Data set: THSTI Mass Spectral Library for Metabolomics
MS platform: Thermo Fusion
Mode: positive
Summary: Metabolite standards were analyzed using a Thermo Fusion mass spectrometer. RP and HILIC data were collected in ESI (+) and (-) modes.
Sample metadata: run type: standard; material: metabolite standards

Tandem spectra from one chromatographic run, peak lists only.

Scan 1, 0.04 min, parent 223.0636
| ProductMz | Int. |
| --- | --- |
| 63.7195 | 0.264 |
| 75.5308 | 0.291 |
| 84.3291 | 0.297 |
| 89.4826 | 0.269 |
| 95.4054 | 0.266 |
| 105.4620 | 0.286 |
| 135.9870 | 0.249 |
| 144.9704 | 0.309 |
| 173.5211 | 1.000 |
| 197.7010 | 0.310 |
| 209.0128 | 0.552 |

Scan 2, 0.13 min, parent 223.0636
| ProductMz | Int. |
| --- | --- |
| 54.5196 | 0.214 |
| 61.6724 | 0.220 |
| 68.8783 | 0.227 |
| 69.7130 | 0.211 |
| 78.5725 | 0.192 |
| 83.2852 | 0.231 |
| 88.9865 | 0.230 |
| 100.4850 | 0.273 |
| 104.2892 | 0.247 |
| 116.6228 | 0.260 |
| 162.6053 | 0.226 |
| 173.5219 | 1.000 |
| 209.0132 | 0.877 |

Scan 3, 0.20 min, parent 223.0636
| ProductMz | Int. |
| --- | --- |
| 52.9084 | 0.178 |
| 70.0157 | 0.221 |
| 70.0919 | 0.166 |
| 75.0143 | 0.213 |
| 192.9650 | 0.207 |
| 209.0134 | 1.000 |

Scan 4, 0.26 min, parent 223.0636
| ProductMz | Int. |
| --- | --- |
| 52.0631 | 0.203 |
| 80.0501 | 0.228 |
| 90.1049 | 0.277 |
| 209.0132 | 1.000 |

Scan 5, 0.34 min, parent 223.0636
| ProductMz | Int. |
| --- | --- |
| 67.9176 | 0.270 |
| 95.9674 | 0.323 |
| 107.9598 | 0.318 |
| 128.9485 | 0.257 |
| 139.0258 | 0.287 |
| 186.1343 | 0.283 |
| 209.0126 | 1.000 |

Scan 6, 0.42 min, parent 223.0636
| ProductMz | Int. |
| --- | --- |
| 53.1683 | 0.194 |
| 56.7283 | 0.147 |
| 57.7030 | 0.179 |
| 60.7019 | 0.152 |
| 70.6377 | 0.182 |
| 77.6331 | 0.248 |
| 98.5931 | 0.184 |
| 123.3537 | 0.161 |
| 123.6804 | 0.179 |
| 149.0241 | 0.192 |
| 173.3955 | 0.157 |
| 173.5218 | 1.000 |
| 176.2366 | 0.174 |
| 209.0132 | 0.370 |

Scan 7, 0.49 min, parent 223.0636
| ProductMz | Int. |
| --- | --- |
| 107.9000 | 0.211 |
| 141.1263 | 0.221 |
| 147.0005 | 0.287 |
| 158.0399 | 0.226 |
| 162.9704 | 0.262 |
| 191.8527 | 0.240 |
| 209.0134 | 1.000 |

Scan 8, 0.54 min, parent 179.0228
| ProductMz | Int. |
| --- | --- |
| 84.9604 | 1.000 |
| 88.9532 | 0.067 |
| 102.9708 | 0.061 |
| 145.8576 | 0.029 |
| 158.8813 | 0.030 |

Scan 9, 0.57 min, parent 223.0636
| ProductMz | Int. |
| --- | --- |
| 86.8711 | 0.479 |
| 95.8980 | 0.473 |
| 178.0908 | 0.472 |
| 209.0128 | 1.000 |

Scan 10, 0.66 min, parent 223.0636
| ProductMz | Int. |
| --- | --- |
| 77.7031 | 0.097 |
| 82.3657 | 0.117 |
| 84.2522 | 0.121 |
| 86.6488 | 0.113 |
| 110.4470 | 0.120 |
| 124.1014 | 0.102 |
| 138.8109 | 0.112 |
| 146.9198 | 0.121 |
| 173.5170 | 0.378 |
| 173.5261 | 1.000 |
| 209.0126 | 0.160 |

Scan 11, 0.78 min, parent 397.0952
| ProductMz | Int. |
| --- | --- |
| 51.9895 | 0.040 |
| 56.0198 | 0.036 |
| 88.8846 | 0.037 |
| 125.0541 | 0.038 |
| 152.0226 | 0.041 |
| 201.0378 | 0.048 |
| 219.0474 | 0.323 |
| 261.0467 | 0.050 |
| 321.0833 | 0.046 |
| 335.0971 | 0.074 |
| 379.0868 | 0.045 |
| 386.0168 | 0.048 |
| 397.0952 | 1.000 |

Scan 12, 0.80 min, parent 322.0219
| ProductMz | Int. |
| --- | --- |
| 63.0057 | 0.022 |
| 68.9185 | 0.022 |
| 96.9953 | 0.023 |
| 104.0461 | 0.028 |
| 108.0452 | 0.104 |
| 155.9757 | 0.120 |
| 173.9848 | 1.000 |
| 174.9939 | 0.093 |
| 188.0012 | 0.066 |
| 191.9962 | 0.042 |
| 197.9851 | 0.252 |
| 198.9940 | 0.110 |
| 208.0701 | 0.026 |
| 215.9954 | 0.196 |
| 227.9964 | 0.029 |
